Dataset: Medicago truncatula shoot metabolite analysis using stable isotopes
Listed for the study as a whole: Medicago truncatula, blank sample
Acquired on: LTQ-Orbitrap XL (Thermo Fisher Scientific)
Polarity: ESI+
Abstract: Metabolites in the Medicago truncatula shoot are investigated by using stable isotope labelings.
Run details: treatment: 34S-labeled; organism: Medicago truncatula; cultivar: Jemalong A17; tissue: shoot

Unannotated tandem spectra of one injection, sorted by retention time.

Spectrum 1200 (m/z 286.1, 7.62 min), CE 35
m/z (Th)	abundance
107.0	17
268.4	17
269.1	100

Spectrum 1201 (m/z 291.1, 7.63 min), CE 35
m/z (Th)	abundance
129.0	100
175.2	18
185.1	25
200.9	9
230.7	20
245.1	17
249.3	9
261.1	9
273.1	79
274.2	20

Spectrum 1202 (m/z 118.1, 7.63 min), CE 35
m/z (Th)	abundance
72.0	100

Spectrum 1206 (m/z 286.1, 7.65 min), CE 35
m/z (Th)	abundance
107.0	16
269.0	100

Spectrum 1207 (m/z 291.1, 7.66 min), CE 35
m/z (Th)	abundance
129.0	100
175.1	21
185.1	32
201.0	12
230.8	17
245.1	26
247.1	10
261.3	8
273.0	77
274.1	14

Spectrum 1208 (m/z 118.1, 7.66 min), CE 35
m/z (Th)	abundance
71.9	100

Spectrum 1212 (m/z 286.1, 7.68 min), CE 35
m/z (Th)	abundance
107.1	15
269.0	100

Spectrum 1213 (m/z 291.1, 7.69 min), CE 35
m/z (Th)	abundance
129.0	100
161.3	10
175.2	15
185.1	30
231.1	14
245.0	27
248.3	7
261.2	9
273.1	71
274.2	16

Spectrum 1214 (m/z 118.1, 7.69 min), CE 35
m/z (Th)	abundance
72.0	100

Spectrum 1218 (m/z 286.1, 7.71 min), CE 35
m/z (Th)	abundance
107.0	17
268.9	100

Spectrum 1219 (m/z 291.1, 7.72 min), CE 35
m/z (Th)	abundance
129.1	100
175.2	17
185.1	22
244.9	23
247.2	8
248.1	9
272.5	13
273.2	52
274.2	11
275.3	9

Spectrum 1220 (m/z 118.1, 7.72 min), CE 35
m/z (Th)	abundance
72.0	100

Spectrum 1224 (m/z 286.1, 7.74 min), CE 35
m/z (Th)	abundance
107.1	18
185.2	3
268.4	10
269.0	100

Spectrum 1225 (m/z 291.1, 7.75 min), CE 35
m/z (Th)	abundance
129.1	100
175.2	17
185.1	34
201.2	10
239.4	11
245.1	14
261.1	12
263.1	12
273.0	79
274.2	16

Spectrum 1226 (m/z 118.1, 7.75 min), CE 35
m/z (Th)	abundance
71.9	100

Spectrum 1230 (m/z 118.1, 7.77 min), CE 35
m/z (Th)	abundance
72.0	100

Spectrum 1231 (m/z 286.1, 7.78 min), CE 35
m/z (Th)	abundance
107.0	15
268.9	100

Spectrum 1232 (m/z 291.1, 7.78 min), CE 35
m/z (Th)	abundance
129.1	100
175.1	14
185.0	32
229.2	8
231.1	13
245.1	17
247.2	9
262.2	7
273.1	51
274.3	9

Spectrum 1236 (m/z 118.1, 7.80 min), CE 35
m/z (Th)	abundance
72.0	100

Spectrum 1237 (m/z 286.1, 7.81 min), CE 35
m/z (Th)	abundance
107.1	15
268.9	100

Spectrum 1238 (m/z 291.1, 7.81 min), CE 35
m/z (Th)	abundance
129.1	100
144.1	8
175.1	14
185.1	28
231.0	8
245.0	15
247.6	8
260.8	11
273.2	61
274.2	16

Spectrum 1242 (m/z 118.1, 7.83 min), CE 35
m/z (Th)	abundance
72.0	100

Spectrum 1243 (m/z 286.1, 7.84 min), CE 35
m/z (Th)	abundance
107.1	16
269.0	100

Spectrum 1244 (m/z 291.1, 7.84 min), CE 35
m/z (Th)	abundance
129.0	100
175.1	14
185.1	26
229.1	8
245.0	9
256.3	5
260.9	9
262.3	7
273.1	53
274.3	7

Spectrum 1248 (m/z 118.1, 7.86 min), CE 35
m/z (Th)	abundance
72.0	100

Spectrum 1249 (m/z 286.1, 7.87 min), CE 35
m/z (Th)	abundance
107.1	17
269.0	100

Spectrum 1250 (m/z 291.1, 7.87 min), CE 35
m/z (Th)	abundance
129.0	100
175.1	14
185.1	26
201.2	7
231.1	15
245.0	16
249.4	8
260.9	9
273.0	74
274.2	14

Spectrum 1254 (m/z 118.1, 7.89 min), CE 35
m/z (Th)	abundance
72.0	100

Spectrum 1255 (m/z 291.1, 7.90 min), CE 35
m/z (Th)	abundance
129.1	100
175.2	13
185.1	28
231.1	7
245.1	14
261.2	10
262.5	6
272.3	6
273.1	55
274.3	10

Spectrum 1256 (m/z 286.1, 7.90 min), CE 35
m/z (Th)	abundance
107.0	19
268.5	31
269.1	100

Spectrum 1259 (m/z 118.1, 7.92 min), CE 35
m/z (Th)	abundance
72.0	100
73.0	3

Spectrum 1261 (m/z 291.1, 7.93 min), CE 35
m/z (Th)	abundance
129.1	100
175.2	10
185.1	21
229.1	5
231.0	6
245.1	16
254.8	6
261.1	8
273.1	57
274.3	15

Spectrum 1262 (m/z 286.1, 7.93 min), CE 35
m/z (Th)	abundance
107.1	18
268.4	21
269.0	100

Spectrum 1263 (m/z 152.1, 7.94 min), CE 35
m/z (Th)	abundance
106.0	27
135.0	100

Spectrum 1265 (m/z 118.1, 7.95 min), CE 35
m/z (Th)	abundance
71.9	100
73.0	3

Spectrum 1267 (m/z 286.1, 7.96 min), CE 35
m/z (Th)	abundance
107.1	15
268.9	100

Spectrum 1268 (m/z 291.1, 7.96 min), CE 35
m/z (Th)	abundance
129.1	100
175.2	13
185.1	17
217.1	7
231.1	8
245.1	18
247.1	7
263.1	7
273.1	50
274.2	11

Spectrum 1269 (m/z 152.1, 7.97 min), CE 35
m/z (Th)	abundance
106.0	33
135.0	100

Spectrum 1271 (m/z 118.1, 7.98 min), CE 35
m/z (Th)	abundance
71.9	100
73.0	2

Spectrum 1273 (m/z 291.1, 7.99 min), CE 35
m/z (Th)	abundance
129.0	100
145.1	6
175.3	14
185.1	20
248.2	7
250.0	8
262.9	13
273.2	59
274.2	9
275.4	7

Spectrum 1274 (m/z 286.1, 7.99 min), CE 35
m/z (Th)	abundance
107.0	15
268.9	100

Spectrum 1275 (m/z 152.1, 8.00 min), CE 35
m/z (Th)	abundance
106.0	34
134.2	3
135.0	100

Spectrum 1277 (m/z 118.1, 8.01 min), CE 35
m/z (Th)	abundance
72.0	100
73.0	3

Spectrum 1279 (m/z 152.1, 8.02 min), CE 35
m/z (Th)	abundance
106.0	33
135.0	100

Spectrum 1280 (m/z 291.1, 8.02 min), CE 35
m/z (Th)	abundance
129.0	100
175.2	10
185.1	20
201.1	7
231.1	7
244.9	10
261.2	7
273.1	49
274.2	13
275.3	12

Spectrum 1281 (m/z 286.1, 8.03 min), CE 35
m/z (Th)	abundance
107.0	18
268.4	22
269.0	100

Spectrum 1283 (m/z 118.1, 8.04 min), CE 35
m/z (Th)	abundance
72.0	100
72.9	2

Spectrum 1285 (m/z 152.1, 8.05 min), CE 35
m/z (Th)	abundance
106.0	37
134.3	5
134.9	100

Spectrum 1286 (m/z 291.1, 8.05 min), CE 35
m/z (Th)	abundance
129.1	100
175.1	15
185.1	27
231.1	11
245.0	13
249.4	5
255.1	5
272.5	15
273.2	35
274.2	10

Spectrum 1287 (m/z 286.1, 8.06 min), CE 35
m/z (Th)	abundance
107.0	16
269.0	100

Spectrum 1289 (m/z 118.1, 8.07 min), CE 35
m/z (Th)	abundance
72.0	100
72.9	3

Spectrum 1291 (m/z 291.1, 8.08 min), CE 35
m/z (Th)	abundance
129.1	100
175.2	12
185.1	26
231.0	6
245.0	19
246.9	8
249.3	5
272.6	16
273.2	63
274.3	8

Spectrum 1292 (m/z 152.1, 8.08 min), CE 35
m/z (Th)	abundance
106.0	35
135.0	100

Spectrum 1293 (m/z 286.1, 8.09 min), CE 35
m/z (Th)	abundance
107.0	20
185.2	3
268.5	13
269.1	100

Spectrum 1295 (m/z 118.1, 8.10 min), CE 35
m/z (Th)	abundance
72.0	100

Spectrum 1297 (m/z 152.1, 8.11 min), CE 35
m/z (Th)	abundance
106.0	33
135.0	100

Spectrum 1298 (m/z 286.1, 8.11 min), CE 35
m/z (Th)	abundance
107.1	19
268.4	18
269.1	100

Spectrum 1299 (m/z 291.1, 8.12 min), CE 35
m/z (Th)	abundance
129.0	100
175.2	12
185.1	24
231.0	13
244.9	11
246.6	7
261.1	9
272.7	23
273.3	45
274.4	26

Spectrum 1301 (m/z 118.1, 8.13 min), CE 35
m/z (Th)	abundance
72.0	100

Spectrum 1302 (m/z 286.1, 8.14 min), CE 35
m/z (Th)	abundance
107.0	18
268.4	20
269.1	100

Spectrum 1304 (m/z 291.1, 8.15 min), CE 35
m/z (Th)	abundance
129.0	100
175.2	11
185.2	23
230.9	10
245.2	22
272.6	11
273.2	49
274.3	17
275.3	11
276.2	10

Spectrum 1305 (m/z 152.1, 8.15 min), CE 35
m/z (Th)	abundance
106.0	34
135.0	100

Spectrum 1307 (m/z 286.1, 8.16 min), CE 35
m/z (Th)	abundance
107.0	14
267.3	3
269.0	100

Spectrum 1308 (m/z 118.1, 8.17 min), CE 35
m/z (Th)	abundance
72.0	100

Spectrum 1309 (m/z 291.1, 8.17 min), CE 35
m/z (Th)	abundance
129.1	100
175.3	9
185.1	28
231.1	9
245.1	16
249.2	6
250.2	8
273.0	52
274.3	19
275.4	9

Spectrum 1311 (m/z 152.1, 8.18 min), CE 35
m/z (Th)	abundance
106.0	37
134.3	8
135.0	100

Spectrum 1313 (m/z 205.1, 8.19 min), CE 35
m/z (Th)	abundance
74.1	40
102.0	27
120.0	31
144.1	87
145.1	10
159.0	47
163.0	9
186.0	13
187.0	27
188.1	100

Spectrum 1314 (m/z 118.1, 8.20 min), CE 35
m/z (Th)	abundance
72.0	100

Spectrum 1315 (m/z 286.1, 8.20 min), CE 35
m/z (Th)	abundance
107.1	15
268.9	100

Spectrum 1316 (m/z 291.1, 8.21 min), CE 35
m/z (Th)	abundance
129.0	100
185.2	21
231.2	7
245.0	16
249.6	7
263.1	7
273.1	51
274.3	8
275.3	6
276.4	8

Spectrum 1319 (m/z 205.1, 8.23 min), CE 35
m/z (Th)	abundance
74.0	42
102.0	26
120.0	32
144.0	88
158.4	10
159.0	38
186.3	9
187.1	16
188.1	100
189.1	10

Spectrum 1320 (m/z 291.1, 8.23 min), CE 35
m/z (Th)	abundance
129.1	100
175.1	14
185.1	29
245.0	18
249.7	12
262.9	11
272.5	23
273.2	47
274.3	16
275.3	11

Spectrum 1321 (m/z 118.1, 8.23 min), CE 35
m/z (Th)	abundance
72.0	100

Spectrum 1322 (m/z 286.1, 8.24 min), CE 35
m/z (Th)	abundance
107.1	16
268.9	100

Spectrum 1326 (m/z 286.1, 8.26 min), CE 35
m/z (Th)	abundance
107.0	17
268.3	11
269.0	100

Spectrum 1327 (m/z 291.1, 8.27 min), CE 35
m/z (Th)	abundance
129.1	100
175.2	9
185.0	24
231.2	9
245.1	19
248.3	7
273.0	54
274.3	12
275.3	9
276.3	8

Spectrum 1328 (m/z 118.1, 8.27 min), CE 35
m/z (Th)	abundance
72.0	100

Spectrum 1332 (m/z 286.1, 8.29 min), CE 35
m/z (Th)	abundance
107.0	16
269.0	100

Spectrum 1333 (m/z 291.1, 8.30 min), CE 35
m/z (Th)	abundance
129.0	100
175.2	8
185.0	39
205.0	7
231.2	13
245.1	19
248.3	9
250.0	8
272.5	10
273.1	41

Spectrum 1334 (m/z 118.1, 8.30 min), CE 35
m/z (Th)	abundance
72.0	100

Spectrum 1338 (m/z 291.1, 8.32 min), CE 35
m/z (Th)	abundance
129.1	100
185.1	20
231.2	6
244.9	11
249.9	8
261.3	10
272.6	5
273.2	26
274.2	17
275.3	5

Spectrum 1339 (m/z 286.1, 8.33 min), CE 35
m/z (Th)	abundance
107.0	16
269.0	100

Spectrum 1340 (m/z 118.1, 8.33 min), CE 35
m/z (Th)	abundance
72.0	100

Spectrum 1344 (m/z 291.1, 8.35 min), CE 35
m/z (Th)	abundance
129.0	100
159.1	8
185.0	28
231.0	10
234.3	6
245.1	26
250.1	18
273.0	53
274.3	15
291.5	7

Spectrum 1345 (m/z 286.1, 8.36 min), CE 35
m/z (Th)	abundance
107.1	15
268.9	100

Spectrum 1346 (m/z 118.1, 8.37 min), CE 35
m/z (Th)	abundance
72.0	100

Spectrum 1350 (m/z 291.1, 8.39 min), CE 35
m/z (Th)	abundance
129.0	100
185.2	28
231.1	8
245.0	17
247.2	8
261.3	9
272.5	8
273.3	28
274.2	14
275.3	7

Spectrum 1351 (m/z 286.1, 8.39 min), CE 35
m/z (Th)	abundance
107.0	16
268.3	14
269.0	100

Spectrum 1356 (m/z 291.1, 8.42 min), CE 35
m/z (Th)	abundance
129.1	100
185.1	38
245.2	26
247.3	11
250.0	12
272.5	9
273.2	51
274.4	19
275.3	10
290.9	9

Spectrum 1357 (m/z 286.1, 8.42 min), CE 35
m/z (Th)	abundance
107.1	18
268.4	17
269.0	100

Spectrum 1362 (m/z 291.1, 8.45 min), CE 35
m/z (Th)	abundance
129.0	100
175.1	10
185.0	25
245.1	12
259.2	9
261.1	10
263.1	7
273.1	52
274.4	19
275.4	7

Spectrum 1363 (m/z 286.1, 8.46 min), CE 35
m/z (Th)	abundance
107.1	19
268.4	16
269.0	100

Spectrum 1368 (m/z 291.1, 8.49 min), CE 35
m/z (Th)	abundance
129.1	100
185.2	21
231.1	8
245.0	26
250.1	10
261.5	9
272.5	8
273.2	45
274.4	12
275.5	8

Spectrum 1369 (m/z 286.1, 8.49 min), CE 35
m/z (Th)	abundance
107.0	16
268.9	100

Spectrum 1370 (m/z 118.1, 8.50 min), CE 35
m/z (Th)	abundance
72.0	100
100.0	2

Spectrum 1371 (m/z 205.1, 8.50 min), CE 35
m/z (Th)	abundance
73.9	32
75.0	23
103.1	17
120.1	19
121.1	25
144.0	23
145.1	83
160.1	48
188.1	18
189.1	100

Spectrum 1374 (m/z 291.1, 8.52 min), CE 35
m/z (Th)	abundance
129.0	100
185.1	29
231.1	10
245.0	26
249.7	10
261.2	14
262.8	12
272.5	21
273.2	48
274.4	18

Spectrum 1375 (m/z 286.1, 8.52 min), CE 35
m/z (Th)	abundance
107.0	16
240.1	2
268.3	23
269.0	100

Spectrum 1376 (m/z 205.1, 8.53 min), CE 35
m/z (Th)	abundance
73.9	27
75.0	19
102.0	13
103.1	13
121.1	21
144.2	19
145.2	92
160.1	47
188.2	14
189.1	100

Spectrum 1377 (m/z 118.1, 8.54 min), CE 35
m/z (Th)	abundance
71.9	100
